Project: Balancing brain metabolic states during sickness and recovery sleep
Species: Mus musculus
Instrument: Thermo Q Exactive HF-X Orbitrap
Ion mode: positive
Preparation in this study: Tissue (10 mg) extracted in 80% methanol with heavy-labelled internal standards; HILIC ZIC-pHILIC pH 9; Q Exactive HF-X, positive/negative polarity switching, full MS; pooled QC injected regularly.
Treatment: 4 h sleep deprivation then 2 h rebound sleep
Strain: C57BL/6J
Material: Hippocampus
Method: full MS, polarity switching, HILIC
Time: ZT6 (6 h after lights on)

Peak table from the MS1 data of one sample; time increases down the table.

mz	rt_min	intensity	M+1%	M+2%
125.0821	3.86	4.9e5	-	-
151.0980	3.86	4.7e5	-	-
81.0447	3.86	4.5e5	-	-
101.0345	3.86	4.5e5	-	-
137.0822	3.86	4.0e5	-	-
87.0553	3.86	4.0e5	-	-
136.0869	3.86	4.0e5	-	-
128.1184	3.86	3.4e5	-	-
115.0865	3.86	3.3e5	-	-
128.0818	3.86	3.1e5	-	-
115.0502	3.86	2.9e5	-	-
163.0978	3.86	2.9e5	-	-
194.0845	3.88	4.4e6	-	-
135.1015	3.90	3.0e6	-	-
159.0764	3.90	3.2e5	-	-
241.0581	3.90	3.2e5	-	-
269.1010	3.92	2.6e6	-	-
115.0753	3.93	5.0e5	-	-
139.0501	3.95	1.3e6	-	-
95.0603	3.95	7.6e5	-	-
136.0738	3.95	3.5e5	-	-
127.0753	3.95	3.2e5	-	-
139.1117	3.95	3.2e5	-	-
257.1128	3.95	3.0e5	-	-
111.0804	3.95	2.9e5	-	-
419.1304	3.97	3.2e5	-	-
136.0647	3.97	3.1e5	-	-
339.3447	3.97	3.1e5	-	-
136.0572	3.97	2.7e5	-	-
268.0670	3.99	1.8e6	12	-
124.0968	3.99	1.5e6	-	-
268.1171	3.99	8.0e5	-	-
268.0867	3.99	5.4e5	-	-
136.0486	3.99	4.3e5	-	-
67.2754	3.99	4.3e5	-	-
136.0578	3.99	4.2e5	-	-
268.1385	4.01	2.3e6	12	-
212.1193	4.01	3.6e5	-	-
268.1105	4.03	2.7e6	14	37
171.1379	4.03	4.7e5	-	-
168.1230	4.03	2.7e5	-	-
114.0662	4.05	5.2e6	-	-
67.0247	4.05	5.1e6	-	-
194.0845	4.05	4.9e6	-	-
125.0709	4.05	4.5e6	-	-
268.1122	4.05	3.9e6	10	76
268.1147	4.05	1.5e6	26	67
119.0352	4.05	8.9e5	-	-
268.1279	4.05	7.2e5	-	-
269.3844	4.05	4.1e5	-	-
332.3307	4.05	4.0e5	-	-
266.8321	4.05	3.7e5	-	-
389.0914	4.05	3.1e5	-	-
294.1001	4.07	1.3e6	-	-
67.2761	4.07	4.4e5	-	-
178.0716	4.07	2.7e5	-	-
67.0253	4.08	3.9e6	-	-
390.0877	4.08	1.2e6	-	-
136.0584	4.08	8.9e5	-	-
272.0963	4.08	6.9e5	-	-
461.1807	4.08	5.9e5	26	-
67.2755	4.08	5.7e5	-	-
543.1859	4.08	4.6e5	-	-
276.1955	4.08	4.6e5	-	-
67.0249	4.10	5.0e6	-	-
372.0773	4.10	8.9e5	-	-
268.0970	4.12	3.6e6	-	-
137.0588	4.12	1.7e6	7	-
85.0760	4.12	1.5e6	-	-
110.0712	4.12	7.5e5	-	-
103.0865	4.12	5.0e5	-	-
212.0701	4.12	4.0e5	-	-
293.1038	4.12	3.1e5	-	-
122.0712	4.14	5.8e5	-	-
167.1066	4.14	3.6e5	-	-
268.1379	4.16	2.3e6	12	-
268.0662	4.16	2.0e6	18	-
172.2059	4.16	9.6e5	14	-
136.0745	4.16	7.0e5	-	-
219.1743	4.16	4.2e5	-	-
136.0663	4.18	3.6e5	-	-
136.0499	4.18	3.4e5	-	-
183.1016	4.18	2.7e5	-	-
136.0587	4.20	9.9e5	-	-
212.0890	4.20	5.5e5	-	-
212.0902	4.20	4.1e5	-	-
149.1172	4.20	3.7e5	-	-
320.2428	4.20	3.6e5	-	-
163.0753	4.22	4.3e5	-	-
191.0854	4.22	3.4e5	-	-
125.0709	4.25	5.1e6	-	-
98.0712	4.25	4.2e6	-	-
140.0818	4.25	2.7e6	-	-
112.0869	4.25	2.6e6	-	-
67.0247	4.25	2.6e6	-	-
122.0712	4.25	2.5e6	-	-
84.0556	4.25	2.5e6	-	-
110.0713	4.25	1.8e6	-	-
149.0822	4.25	1.7e6	-	-
123.0552	4.25	1.7e6	-	-
